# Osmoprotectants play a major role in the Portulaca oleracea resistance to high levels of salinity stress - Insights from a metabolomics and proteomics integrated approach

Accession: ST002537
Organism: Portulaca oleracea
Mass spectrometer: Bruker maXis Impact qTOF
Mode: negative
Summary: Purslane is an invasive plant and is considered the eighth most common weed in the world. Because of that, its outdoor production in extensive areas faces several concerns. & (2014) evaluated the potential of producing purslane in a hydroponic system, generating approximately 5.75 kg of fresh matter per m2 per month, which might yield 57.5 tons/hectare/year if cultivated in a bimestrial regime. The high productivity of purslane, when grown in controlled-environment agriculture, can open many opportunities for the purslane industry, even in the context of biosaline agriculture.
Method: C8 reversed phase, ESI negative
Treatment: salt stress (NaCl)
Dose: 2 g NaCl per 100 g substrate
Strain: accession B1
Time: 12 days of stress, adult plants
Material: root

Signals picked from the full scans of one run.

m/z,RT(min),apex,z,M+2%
145.9,15.72,1.1e3,-,-
144.9,15.74,7.8e3,-,-
99.9,15.74,7.7e3,-,-
118.9,15.74,7.0e2,-,-
121.0,15.75,7.0e2,-,-
113.9,15.76,1.8e3,-,-
200.9,15.76,6.8e2,-,-
100.9,15.77,1.6e3,-,-
434.3,15.78,5.6e2,-,-
407.2,15.79,1.4e3,-,-
212.9,15.79,8.6e2,-,-
113.0,15.79,6.8e3,-,-
455.3,15.79,7.9e2,-,-
118.9,15.80,5.8e2,-,-
184.9,15.82,5.3e2,-,-
379.2,15.85,9.1e2,-,-
121.0,15.86,5.9e2,-,-
160.9,15.88,7.4e2,-,-
312.8,15.91,6.1e2,-,-
341.2,15.91,5.7e2,-,-
212.9,15.92,8.6e2,-,-
459.3,15.93,7.2e2,-,-
501.2,15.95,6.1e2,-,-
157.0,15.97,9.3e2,-,-
265.1,15.99,7.0e2,-,-
316.9,16.00,6.7e2,-,-
325.2,16.00,6.3e3,-,-
113.0,16.01,8.1e3,-,-
212.9,16.03,6.9e2,-,-
114.9,16.05,5.3e2,-,-
341.2,16.07,5.9e2,-,-
103.0,16.08,7.4e2,-,-
165.0,16.08,1.1e3,-,-
397.2,16.09,1.0e3,-,-
129.0,16.11,5.7e2,-,-
157.0,16.13,6.8e2,-,-
103.0,16.14,6.3e2,-,-
379.2,16.15,1.1e3,-,-
422.2,16.16,6.9e2,-,-
421.2,16.18,2.7e3,-,-
103.0,16.19,5.1e2,-,-
293.2,16.20,5.4e3,1,-
361.2,16.20,7.2e2,-,-
121.0,16.23,8.7e2,-,-
434.3,16.23,5.7e2,-,-
89.0,16.26,2.7e3,-,-
157.0,16.27,7.6e2,-,-
103.0,16.29,5.9e2,-,-
160.9,16.32,7.4e2,-,-
316.9,16.33,7.0e2,-,-
367.3,16.34,8.7e2,-,-
323.2,16.34,8.8e2,-,-
265.1,16.38,8.0e2,-,-
84.0,16.40,1.6e3,-,-
103.0,16.44,8.5e2,-,-
265.1,16.45,6.1e2,-,-
157.0,16.46,6.7e2,-,-
181.0,16.48,1.2e3,-,-
121.0,16.49,7.7e2,-,-
160.9,16.50,6.5e2,-,-
130.0,16.50,8.2e2,-,-
316.9,16.52,8.1e2,-,-
100.9,16.58,6.4e2,-,-
293.2,16.60,6.2e2,-,-
117.9,16.64,8.4e2,-,-
100.9,16.64,9.6e2,-,-
501.2,16.67,7.0e3,-,-
491.2,16.70,9.2e2,-,-
501.2,16.72,9.3e3,1,-
517.2,16.72,1.5e3,-,-
569.2,16.74,1.2e3,-,-
433.3,16.74,6.6e4,1,3
100.9,16.74,8.2e2,-,-
121.0,16.76,6.9e2,-,-
325.2,16.83,3.5e4,-,-
297.2,16.85,1.9e3,-,-
100.9,16.89,7.5e2,-,-
393.2,16.91,5.6e3,-,-
157.0,16.91,1.0e3,-,-
461.2,16.92,8.6e2,-,-
394.2,16.92,1.2e3,-,-
452.9,16.93,1.2e3,-,-
529.1,16.93,8.9e2,-,-
384.9,16.95,1.7e3,-,-
316.9,16.96,4.0e3,-,-
306.9,16.98,8.6e2,-,-
238.9,16.99,7.8e2,-,-
249.0,17.00,6.4e3,-,-
103.0,17.00,1.3e3,-,-
468.9,17.01,9.9e2,-,-
500.8,17.01,8.4e2,-,-
181.0,17.02,3.6e3,-,-
400.9,17.02,1.4e3,-,-
409.1,17.02,1.2e3,-,-
432.9,17.02,9.7e2,-,-
84.0,17.02,9.4e2,-,-
196.9,17.03,1.4e3,-,-
113.0,17.04,1.8e4,1,-
348.9,17.04,1.7e3,-,-
212.9,17.04,6.7e2,-,-
332.9,17.04,3.2e3,-,-
484.9,17.04,1.0e3,-,-
264.9,17.05,3.7e3,-,-
280.9,17.05,1.8e3,-,-
416.9,17.05,1.3e3,-,-
129.0,17.05,2.6e3,-,-
297.1,17.05,1.3e3,-,-
364.9,17.05,7.2e2,-,-
277.1,17.09,7.3e2,-,-
322.0,17.09,7.0e2,-,-
333.1,17.09,1.5e3,-,-
409.1,17.09,1.2e3,-,-
394.2,17.09,1.1e3,-,-
379.2,17.09,9.0e2,-,-
130.0,17.10,1.7e3,-,-
145.9,17.10,6.6e2,-,-
325.2,17.10,3.7e4,1,4
265.1,17.10,1.4e4,1,-
311.2,17.10,5.9e3,1,-
339.2,17.10,4.8e3,-,-
297.1,17.10,3.2e3,-,-
231.9,17.11,2.0e3,-,-
187.9,17.12,1.2e3,-,-
134.9,17.12,8.6e2,-,-
340.9,17.12,8.4e3,-,-
192.9,17.12,5.3e3,-,-
342.9,17.12,5.2e3,-,-
194.9,17.12,1.8e3,-,-
344.9,17.12,1.5e3,-,-
322.9,17.12,1.4e3,-,-
488.8,17.12,1.3e3,-,-
189.9,17.13,1.9e3,-,-
337.9,17.13,1.3e3,-,-
175.0,17.14,1.8e3,-,-
179.0,17.14,8.4e2,-,-
338.9,17.14,1.7e3,-,-
235.9,17.14,7.5e2,-,-
123.9,17.18,7.0e2,-,-
182.9,17.20,9.7e2,-,-
172.9,17.20,7.1e2,-,-
328.8,17.21,6.0e2,-,-
170.9,17.21,1.2e3,-,-
180.9,17.22,2.2e3,-,-
326.8,17.22,1.2e3,-,-
146.9,17.23,2.6e3,-,-
171.9,17.23,1.1e3,-,-
123.9,17.25,5.6e2,-,-
336.9,17.26,1.9e3,-,-
190.9,17.27,4.7e3,-,-
297.2,17.27,5.3e2,-,-
317.9,17.28,7.2e2,-,-
453.8,17.28,6.4e2,-,-
262.9,17.28,5.8e2,-,-
102.9,17.29,1.3e3,-,-
469.8,17.29,6.4e2,-,-
498.8,17.30,9.6e2,-,-
170.9,17.32,1.0e3,-,-
95.0,17.32,8.7e2,-,-
162.8,17.32,2.0e3,-,-
160.8,17.32,1.9e3,-,-
197.8,17.32,1.7e3,-,-
157.9,17.32,1.5e3,-,-
207.9,17.32,1.1e3,-,-
195.8,17.33,1.3e3,-,-
205.8,17.33,9.9e2,-,-
163.8,17.33,8.3e2,-,-
136.9,17.33,5.5e2,-,-
159.9,17.33,8.3e2,-,-
125.9,17.33,8.2e2,-,-
326.8,17.35,5.2e2,-,-
123.9,17.36,7.5e2,-,-
99.9,17.38,8.8e2,-,-
144.9,17.38,2.2e3,-,-
116.9,17.40,6.0e3,1,-
115.9,17.40,2.1e3,-,-
225.9,17.41,8.4e2,-,-
103.9,17.43,1.1e3,-,-
182.9,17.46,5.3e2,-,-
498.8,17.46,1.6e3,-,-
326.8,17.48,1.1e3,-,-
453.8,17.49,6.8e2,-,-
190.9,17.51,5.3e3,-,-
469.8,17.52,1.2e3,-,-
171.9,17.52,9.9e2,-,-
336.9,17.52,3.0e3,-,-
207.0,17.52,5.5e2,-,-
262.9,17.54,1.1e3,-,-
317.9,17.55,7.6e2,-,-
307.9,17.55,1.7e3,-,-
235.9,17.57,2.3e3,-,-
171.9,17.58,7.1e2,-,-
352.9,17.59,1.9e3,-,-
179.0,17.73,6.4e2,-,-
207.0,17.77,8.4e2,-,-
262.9,17.91,5.0e2,-,-
102.9,17.93,5.6e2,-,-
207.0,17.96,8.4e2,-,-
103.9,18.02,5.7e2,-,-
180.9,18.07,5.6e2,-,-
336.9,18.11,6.9e2,-,-
307.9,18.22,6.6e2,-,-
113.0,18.26,6.6e2,-,-
207.0,18.27,7.5e2,-,-
207.0,18.42,5.3e2,-,-
207.0,18.48,6.6e2,-,-
179.0,18.54,5.2e2,-,-
146.9,18.59,7.2e2,-,-
207.0,18.59,6.0e2,-,-
207.0,18.95,5.7e2,-,-
235.9,19.19,7.7e2,-,-
